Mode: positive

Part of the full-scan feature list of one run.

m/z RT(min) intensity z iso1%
525.508 17.39 3.5e1 - -
559.473 17.39 3.2e1 - -
484.380 17.39 2.2e1 - -
652.657 17.39 5.9e1 - -
581.570 17.39 5.5e1 - -
524.504 17.39 4.8e1 - -
657.592 17.39 4.5e1 - -
718.671 17.39 3.9e1 - -
601.524 17.39 3.8e1 - -
510.493 17.39 3.6e1 - -
639.550 17.39 2.4e1 - -
477.413 17.39 1.7e1 - -
690.656 17.40 5.8e1 - -
575.516 17.40 4.5e1 - -
520.471 17.40 3.6e1 - -
102.091 17.40 3.3e1 - -
555.563 17.40 3.0e1 - -
714.678 17.40 2.9e1 - -
558.483 17.40 2.9e1 - -
543.442 17.40 2.6e1 - -
519.450 17.40 2.6e1 - -
526.413 17.40 1.9e1 - -
486.495 17.40 1.8e1 - -
355.282 17.40 1.8e1 - -
587.511 17.41 4.8e1 - -
445.308 17.41 3.8e1 - -
480.432 17.41 2.2e1 - -
686.643 17.42 5.3e1 - -
671.602 17.42 4.5e1 - -
535.492 17.42 4.3e1 - -
217.106 17.42 2.8e1 - -
497.474 17.42 2.1e1 - -
790.590 17.42 1.7e1 - -
528.549 17.42 1.3e1 - -
614.548 17.43 5.6e1 - -
665.656 17.43 5.2e1 - -
585.485 17.43 4.1e1 - -
535.483 17.43 3.9e1 - -
697.636 17.43 3.4e1 - -
556.570 17.43 2.9e1 - -
529.435 17.43 2.6e1 - -
481.449 17.43 2.2e1 - -
699.211 17.43 2.1e1 - -
551.521 17.44 5.5e1 - -
670.608 17.44 4.2e1 - -
698.222 17.44 2.9e1 - -
273.158 17.44 2.9e1 - -
124.089 17.44 1.9e1 - -
705.516 17.45 3.8e1 - -
627.549 17.45 3.8e1 - -
685.197 17.45 2.1e1 - -
513.514 17.45 1.3e1 - -
149.933 17.45 1.2e1 - -
688.657 17.45 5.7e1 - -
540.533 17.45 5.6e1 - -
565.539 17.45 5.1e1 - -
575.520 17.45 4.6e1 - -
549.503 17.45 4.5e1 - -
539.526 17.45 3.7e1 - -
533.483 17.45 3.4e1 - -
513.433 17.45 1.7e1 - -
817.671 17.45 1.5e1 - -
615.544 17.46 5.2e1 - -
559.480 17.46 3.7e1 - -
526.530 17.47 3.9e1 - -
509.478 17.47 3.1e1 - -
528.526 17.47 2.6e1 - -
556.452 17.47 2.3e1 - -
544.468 17.47 2.2e1 - -
554.550 17.48 5.5e1 - -
553.542 17.48 4.1e1 - -
722.700 17.48 3.7e1 - -
821.565 17.48 2.3e1 - -
588.529 17.49 5.3e1 - -
718.693 17.49 4.3e1 - -
699.222 17.49 2.1e1 - -
717.687 17.49 2.1e1 - -
743.488 17.49 2.0e1 - -
396.340 17.49 1.7e1 - -
601.518 17.50 5.5e1 - -
684.613 17.50 5.1e1 - -
743.635 17.50 3.2e1 - -
541.539 17.50 3.0e1 - -
820.581 17.50 2.9e1 - -
526.422 17.50 1.9e1 - -
523.490 17.50 3.7e1 - -
795.536 17.50 3.1e1 - -
385.287 17.50 3.0e1 - -
519.446 17.50 2.7e1 - -
415.290 17.50 2.5e1 - -
713.629 17.50 2.3e1 - -
504.422 17.50 2.0e1 - -
484.474 17.50 1.9e1 - -
647.608 17.51 5.7e1 - -
641.553 17.51 4.4e1 - -
657.593 17.51 4.3e1 - -
357.261 17.51 3.5e1 - -
656.596 17.52 5.3e1 - -
651.637 17.52 4.7e1 - -
561.507 17.52 4.4e1 - -
